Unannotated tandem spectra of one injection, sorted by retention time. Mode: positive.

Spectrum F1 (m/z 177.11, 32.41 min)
119.089	10
121.002	12
131.029	23
132.903	18
134.100	13
134.962	42
136.080	53
137.037	29
148.087	5
148.945	100
149.978	33
158.992	24
160.116	25
162.119	12

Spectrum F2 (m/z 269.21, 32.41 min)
129.006	10
139.006	9
179.927	11
181.187	15
197.186	11
198.939	11
212.222	24
213.102	100
223.206	10
224.253	13
225.114	13
241.124	27
251.208	38
252.179	13

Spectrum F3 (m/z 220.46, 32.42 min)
111.083	33
122.938	28
136.069	77
149.077	44
153.016	38
177.088	58
178.015	86
179.105	100
192.059	37
193.169	76
201.941	65
203.184	78
203.999	39
205.128	31

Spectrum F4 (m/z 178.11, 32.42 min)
105.963	4
110.081	17
110.949	6
122.040	16
134.999	20
136.093	91
137.122	100
137.987	20
147.922	8
149.124	19
149.952	49
150.934	28
159.990	18
160.902	73

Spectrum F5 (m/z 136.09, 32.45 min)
69.037	4
93.049	10
93.986	25
94.901	100
95.939	19
106.882	9
107.905	57
109.043	64
110.047	3
118.124	3
118.971	27
121.089	33

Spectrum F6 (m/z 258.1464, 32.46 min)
132.034	24
144.122	22
168.219	19
173.096	51
191.978	30
213.885	29
215.058	75
215.951	75
217.109	54
226.033	32
230.101	62
231.169	56
240.086	100
241.146	29

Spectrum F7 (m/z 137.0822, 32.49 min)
80.993	5
94.905	100
96.007	5
108.986	15
109.979	35
118.985	4
119.988	14
122.004	3

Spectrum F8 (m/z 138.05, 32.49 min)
70.959	4
81.045	8
81.985	6
84.003	5
93.089	10
93.975	19
95.057	65
95.998	100
96.896	23
109.057	7
110.134	53
111.111	16
120.046	7
120.898	21

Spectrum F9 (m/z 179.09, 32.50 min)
97.033	5
107.014	5
108.060	6
111.076	4
118.982	5
121.078	7
123.145	11
133.049	3
137.126	100
138.003	13
151.122	32
152.152	4
161.021	31
162.052	11

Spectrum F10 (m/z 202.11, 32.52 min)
120.120	3
120.942	3
134.029	21
135.113	5
159.956	25
161.035	100
162.032	24
170.110	5
174.122	29
174.964	57
184.005	16
187.136	19

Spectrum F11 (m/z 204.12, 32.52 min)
136.029	12
137.998	10
144.065	15
147.961	28
159.011	10
161.127	41
161.980	64
163.022	42
164.091	13
176.025	100
177.991	13
186.099	41
187.226	66
188.969	9

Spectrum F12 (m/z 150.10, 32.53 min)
67.972	14
91.049	8
92.104	6
94.045	9
95.046	8
107.085	10
108.011	39
108.899	84
110.040	100
121.041	21
122.058	70
123.051	69
133.136	84
135.181	12

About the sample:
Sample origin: Ircinia campana
Instrument: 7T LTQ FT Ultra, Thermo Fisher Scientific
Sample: setting: near-shore hard bottom reef; material: seawater dissolved organic matter extract; treatment: inhalant reef water; method: reverse phase LC, positive ESI, FT-ICR
Project: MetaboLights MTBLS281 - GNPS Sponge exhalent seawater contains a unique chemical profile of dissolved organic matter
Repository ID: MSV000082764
